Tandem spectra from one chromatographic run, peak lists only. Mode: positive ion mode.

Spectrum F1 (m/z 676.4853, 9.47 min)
strong (>30%): 115.1125 117.0906 173.1525 175.1302
medium (5-30%): 99.0831 101.0957 108.0845 156.1388 173.1831 176.1384 213.9711 231.1953 233.1723 234.1778 256.0265 290.2339 291.2140 294.2790 349.2625 365.3284 389.2911 403.0736 407.3102 439.2066 470.3465 579.0370 596.6131 661.4202

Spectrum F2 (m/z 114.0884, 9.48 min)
strong (>30%): 114.0920

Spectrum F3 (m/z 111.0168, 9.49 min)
strong (>30%): 79.0003 91.0090 93.0746 100.0154
medium (5-30%): 99.0121

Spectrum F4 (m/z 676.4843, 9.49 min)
strong (>30%): 115.0741 115.1120 117.0902 173.1547 175.1350 231.1922 233.1752 291.2108
medium (5-30%): 81.0695 99.0803 204.1562 228.1208 234.1770 244.1658 273.2048 292.2224 297.2799 307.9212 326.8758 349.2617 379.9957 465.3941 491.3465 638.4642 644.5766 673.4075 673.5726 674.5416

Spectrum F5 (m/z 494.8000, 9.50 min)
strong (>30%): 80.9468 117.0938 188.0205 262.7940 262.8582 289.7871 318.7930 336.7971 408.7791 426.7902 489.8062
medium (5-30%): 215.7854 218.8141 228.1266 229.1493 230.8018 246.8040 291.8160 373.2952 379.8102 387.9732 408.0250 441.9998 451.7937 453.2459 454.7835 465.7827 471.8092

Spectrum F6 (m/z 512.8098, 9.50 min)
strong (>30%): 123.1144 200.2371 212.9115 213.9726 229.1170 246.7906 256.2612 261.1373 270.3204 273.7874 316.8035 336.7989 345.1470 355.8332 361.9749 363.8026 377.7845 377.9773 408.7999 452.2498 464.7492 469.3847 471.8094 475.0936 487.8100 489.7988 490.8206 510.3452

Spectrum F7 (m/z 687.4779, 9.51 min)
strong (>30%): 115.1120 117.0912 173.1512 214.1583 231.1950 272.2030 347.2758 685.4290
medium (5-30%): 101.0936 118.1053 175.1355 186.1290 233.1718 235.1675 243.1785 255.1539 289.2405 290.2136 325.2184 370.2647 387.2361 405.3288 443.3190 485.3462 486.3351 545.3749 619.4561 679.4599

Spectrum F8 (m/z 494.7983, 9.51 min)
strong (>30%): 98.9828 117.9600 138.9187 168.0767 179.0029 226.8993 228.1211 229.8061 245.8839 246.8132 254.2422 256.2379 259.9049 270.3103 273.7889 274.8011 291.7963 318.7957 319.8069 336.8066 363.7942 406.8061 408.7863 453.7897 465.7919 469.8136 471.7991 489.7946

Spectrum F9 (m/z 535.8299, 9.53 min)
strong (>30%): 97.1001 282.2791 316.7933 318.7935 336.8015 408.7861 453.7848 489.8049
medium (5-30%): 174.8702 228.1273 229.1299 245.7902 264.2612 273.7922 281.2982 295.7947 319.7944 364.7879 375.7897 379.8051 402.8306 425.3663 427.7901 453.8372 472.8071 474.2314 475.7908 507.8231

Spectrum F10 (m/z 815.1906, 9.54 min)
strong (>30%): 299.0643 355.0709
medium (5-30%): 118.1482 190.0640 207.0166 222.0903 225.0924 227.0409 239.0900 249.9905 267.0032 269.0022 281.0533 288.0114 301.0551 326.9707 340.0544 356.0738 356.1075 359.0586 360.0460 415.0482 429.0841 503.1017 577.1480 780.1102 813.1004 813.6790

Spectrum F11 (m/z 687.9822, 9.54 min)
strong (>30%): 101.0903 115.1145 173.1595 174.1553 175.1316 185.1369 233.1750 251.1808 301.7230 371.2368 447.2879 467.4112 485.3442 488.3173 685.5919
medium (5-30%): 81.0294 117.0905 175.1594 180.8765 290.2495 347.2735 387.2316 388.2792 427.3008 428.3119 540.4056 561.4022 564.0169

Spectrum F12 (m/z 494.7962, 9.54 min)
strong (>30%): 95.0473 195.1725 209.1910 229.1241 244.8028 289.7956 318.7960 336.7965 363.7897 471.7911 489.8097
medium (5-30%): 242.2830 252.1986 256.8035 273.7976 281.1387 298.3697 308.8061 315.0750 320.0207 381.8098 405.0878 415.8091 434.4403 436.1995 441.8147 451.1450 453.7895

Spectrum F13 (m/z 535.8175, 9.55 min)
strong (>30%): 282.2766 318.7953 363.7903 381.7963 408.7815 471.7931 489.8071
medium (5-30%): 87.0552 218.8588 248.0636 264.2672 280.8755 283.2808 307.8027 318.0565 359.8156 361.7929 371.0984 379.7824 389.0710 406.7868 409.7661 426.7839 453.7940 469.9731 487.8059 507.8165 518.4902

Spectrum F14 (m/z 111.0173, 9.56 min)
strong (>30%): 111.0202
medium (5-30%): 91.0066 100.0104

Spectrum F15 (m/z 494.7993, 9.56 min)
strong (>30%): 228.1220 230.8152 231.7724 243.8771 246.8123 263.8678 270.3192 272.8151 273.7907 274.8085 280.8642 280.9167 318.7873 363.7925 366.2371 381.7903 408.7928 453.7793 470.8090 471.8054 476.3882 479.2744 489.7988 490.8029 492.3855
medium (5-30%): 172.8662 256.8192 336.7968

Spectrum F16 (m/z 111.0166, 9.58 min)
strong (>30%): 97.0139 109.0162 111.0192
medium (5-30%): 91.0106 98.0075 98.9647 99.0135

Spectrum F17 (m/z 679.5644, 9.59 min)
strong (>30%): 676.7650 677.7676
medium (5-30%): 82.9454 101.0724 101.0997 115.1197 228.1156 293.1888 296.3222 341.2072 364.2923 396.4133 402.4056 421.4254 445.2931 452.4941 464.3293 465.9461 496.2912 536.6041 566.3682 576.6403 592.5045 613.9751 617.2043 655.8480 676.5866 677.8655

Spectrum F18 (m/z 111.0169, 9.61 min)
strong (>30%): 90.5066 99.5126 108.5201
medium (5-30%): 91.7778

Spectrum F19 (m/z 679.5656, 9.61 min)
strong (>30%): 228.1106 281.7978 676.7647 677.7849
medium (5-30%): 140.9033 206.1370 211.0969 265.1830 389.2576 414.0455 428.7198 452.5223 468.1902 475.0481 511.1129 513.3790 610.6434 629.9631 639.4557 641.3750 676.5731 676.7114 677.6521

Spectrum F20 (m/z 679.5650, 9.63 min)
strong (>30%): 676.7729 677.7692
medium (5-30%): 99.0778 139.9654 175.0875 175.1310 227.1974 228.1198 237.9742 264.2656 364.3027 366.1336 441.9188 449.9530 455.8735 505.3200 509.2766 512.9944 615.7753 621.0347 635.8579 639.9210 642.0454 642.5958 644.5904 656.9881 676.5691 676.6251

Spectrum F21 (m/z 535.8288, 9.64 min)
strong (>30%): 274.8018 282.2809 318.7940 363.7874 381.7994 453.7921 471.7937 489.8063 512.8251
medium (5-30%): 151.0415 228.1181 229.7946 272.8094 273.7993 279.2825 281.2879 291.8187 319.7991 337.7993 361.8008 369.0640 408.8047 451.7836 453.9671 487.8378 490.8327 497.0175 533.4559

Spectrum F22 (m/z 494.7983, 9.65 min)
strong (>30%): 318.7906 453.7785 471.8062 489.8146
medium (5-30%): 98.9801 209.0286 227.8108 264.0566 271.7896 277.8083 278.8651 280.8675 290.0435 316.0807 319.8025 325.8260 337.8004 351.9266 353.6856 364.0213 371.9716 381.8153 406.7854 408.7885 447.2848 448.9417 478.8091 492.9883

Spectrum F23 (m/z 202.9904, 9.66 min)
strong (>30%): 114.9608 116.9504 119.9590 128.9679 133.9748 161.9686 162.9415 168.1039 179.9782
medium (5-30%): 115.9641 117.9781 161.9496 178.9614

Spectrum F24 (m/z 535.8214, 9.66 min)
strong (>30%): 274.8018 282.2781 318.7973 319.8062 363.7894 379.7814 406.7921 408.7942 453.7871 471.8014 489.8048 533.4507
medium (5-30%): 216.1117 227.8102 229.8046 231.7997 246.8068 253.0452 280.8658 283.2784 290.7998 318.8616 361.8077 397.7932 409.7916 469.7924 472.8026 499.8705

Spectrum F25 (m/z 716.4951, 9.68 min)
strong (>30%): 115.1131 173.1544 214.1568 231.1948 233.1729
medium (5-30%): 99.0806 113.0590 117.0919 131.1127 197.1159 235.1767 243.1754 272.1984 289.2376 291.2147 298.0268 301.7253 369.2787 388.2707 405.3169 417.3092 430.2877 485.3495 487.3186 562.4070 610.9349 675.8196 714.5463

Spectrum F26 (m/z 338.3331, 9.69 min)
strong (>30%): 123.1261 319.1943 338.3380
medium (5-30%): 103.0760 110.0753 114.0902 184.9891 193.1889 256.0486 262.0714 262.1038 282.0982 283.0818 288.0443 293.2286 298.0558 303.2847 321.3120 331.1811 331.9763

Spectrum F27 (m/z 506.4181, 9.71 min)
strong (>30%): 113.1318 181.9966 206.0537 226.2168 244.2153 265.1882 282.2738 296.9937 318.1551 447.3905 449.3715
medium (5-30%): 117.9551 183.2078 199.0017 228.1163 248.0891 262.0570 281.2836 283.9106 298.0379 314.8012 376.8296 420.9934 464.0237 469.1762 489.4398 503.2970 504.3492

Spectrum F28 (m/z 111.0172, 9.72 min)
strong (>30%): 98.9640 100.0121 111.0201

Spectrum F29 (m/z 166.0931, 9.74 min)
strong (>30%): 166.0922
medium (5-30%): 80.9464 99.0160 121.9708 124.0843 137.0347

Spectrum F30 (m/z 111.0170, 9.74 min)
strong (>30%): 88.9999 111.0187
medium (5-30%): 97.9840

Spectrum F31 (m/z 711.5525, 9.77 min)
strong (>30%): 100.0667 108.0795 115.1133 173.1582 190.9011 214.1530 233.1737 236.8888 256.2542 267.0489 289.8518 291.1609 330.8400 359.2634 399.1168 423.3311 427.3324 487.1101 555.6534 647.3290 694.6823 707.5513 708.1758 708.5353 708.5825 709.4382 709.5137 709.5972

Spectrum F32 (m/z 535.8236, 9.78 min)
strong (>30%): 274.8023 282.2778 318.7977 363.7866 408.7823 447.7770 471.7989 472.8038 487.8152 489.8092
medium (5-30%): 226.8842 246.8118 262.8545 290.7910 299.3268 336.8054 379.7927 385.4497 419.9157 426.8178 427.8029 450.8386 465.7842 490.8449 494.8170 507.8251 513.8597 530.8232

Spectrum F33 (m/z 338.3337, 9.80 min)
strong (>30%): 338.3352
medium (5-30%): 80.9474 157.1425 175.1495 202.9980 221.2199 241.1013 289.8700 292.0792 298.0385 301.0458 320.1407 322.3128

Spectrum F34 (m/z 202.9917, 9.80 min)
strong (>30%): 117.9817 133.9756 161.9655 178.9559
medium (5-30%): 143.9676 145.9891 147.0201 159.0008 179.9796

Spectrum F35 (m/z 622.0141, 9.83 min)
strong (>30%): 116.9704 117.0905 163.1285 165.9479 175.0084 176.1205 190.9027 192.8925 228.1176 233.1743 247.2372 291.9672 339.2949 356.8821 373.9684 379.9676 394.1997 398.8291 429.2804 459.2957 477.9839 526.8563 533.8118 556.9767 561.1567 602.5399 619.4251 619.5433

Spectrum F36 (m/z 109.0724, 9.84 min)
strong (>30%): 81.0470

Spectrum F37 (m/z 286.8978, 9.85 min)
strong (>30%): 228.1207 243.8786
medium (5-30%): 82.9453 229.1302 229.1704 230.8622 230.8927 245.8837 245.9742 246.7707 247.8728 252.9147 261.8941 262.8988 263.8775 284.9225

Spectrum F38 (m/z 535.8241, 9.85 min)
strong (>30%): 159.1326 167.1515 172.8648 244.8161 274.8006 289.7874 299.3116 308.8011 316.7939 318.7939 363.7925 381.7986 405.0117 408.7826 426.7894 453.7900 469.7973 471.8013 487.8144 489.8139 501.8623 512.8219
medium (5-30%): 230.9356 307.8209 308.0333 311.3239 470.7953 473.8046

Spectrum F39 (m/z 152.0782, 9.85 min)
strong (>30%): 124.0852 133.9323 136.0956 152.0789

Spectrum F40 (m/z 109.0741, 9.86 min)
strong (>30%): 99.5134 109.0756

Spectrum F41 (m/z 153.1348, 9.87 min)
strong (>30%): 153.1355
medium (5-30%): 109.0785 124.0851 135.0552

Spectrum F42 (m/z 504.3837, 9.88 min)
strong (>30%): 107.9667 109.0999 119.0832 126.1036 149.1320 177.1651 190.1637 204.1679 217.2083 229.1243 244.1487 265.2077 301.2361 302.2854 303.1170 325.1271 330.2826 354.2502 370.2643 380.2715 387.0457 409.3763 439.1505 448.3501 456.3224 460.9910 468.4186 468.7872

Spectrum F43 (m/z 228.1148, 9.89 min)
strong (>30%): 90.9767 159.0909 159.9500 163.9668 183.9571 200.9579 210.1832

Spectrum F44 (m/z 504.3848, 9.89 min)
strong (>30%): 80.9508 107.9671 126.0885 151.1462 161.1288 171.0921 177.1682 179.1788 219.2162 221.0758 230.1949 258.1652 284.8213 288.2291 289.0755 304.3171 330.0784 330.2771 362.9062 366.2517 368.2899 369.2755 409.3831 423.3257 444.1642 468.4264 469.5234 502.3746

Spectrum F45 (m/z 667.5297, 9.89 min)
strong (>30%): 123.1102 140.0713 198.8639 206.8970 208.8867 216.9235 223.1569 253.9796 278.2788 309.2755 312.2799 374.7256 384.7686 390.0150 402.7549 417.7321 457.3518 474.3796 481.2726 500.8481 541.7022 580.8890 586.9700 605.0591 624.6793 627.9368 643.5884 665.5322

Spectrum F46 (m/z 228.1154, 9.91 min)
strong (>30%): 90.9772 141.9383 145.9556 147.9788 157.0863 158.9693 185.0819 185.2084 200.9689 211.1237 212.1026

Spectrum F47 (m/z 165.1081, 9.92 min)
strong (>30%): 124.0892
medium (5-30%): 83.0593 107.0616 147.0658 147.9820 149.0923

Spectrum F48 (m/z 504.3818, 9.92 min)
strong (>30%): 108.0887 109.0999 138.9051 140.0771 161.1399 175.1520 177.1687 180.9573 198.8572 230.1329 265.2513 276.2273 280.8250 280.9271 287.2724 307.8779 316.7794 318.2829 333.9788 334.8240 339.3009 376.7384 390.6908 401.7399 468.4210 468.8562 469.4329 502.4911

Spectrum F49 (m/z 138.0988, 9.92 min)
strong (>30%): 137.1065 138.1030
medium (5-30%): 137.0700 137.0847

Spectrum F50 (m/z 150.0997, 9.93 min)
strong (>30%): 92.0490 150.1029
medium (5-30%): 123.9634 132.0519 134.0725

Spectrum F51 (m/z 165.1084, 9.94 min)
strong (>30%): 81.0393 118.9602 125.0831
medium (5-30%): 124.0732 124.0967 126.0716 148.0865 149.0922

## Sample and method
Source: Homo sapiens
Instrument: maXis
Preparation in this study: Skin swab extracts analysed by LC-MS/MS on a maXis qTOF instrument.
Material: skin swab extract
Dataset: skin swabs
Tags: skin swabs, lesions
Repository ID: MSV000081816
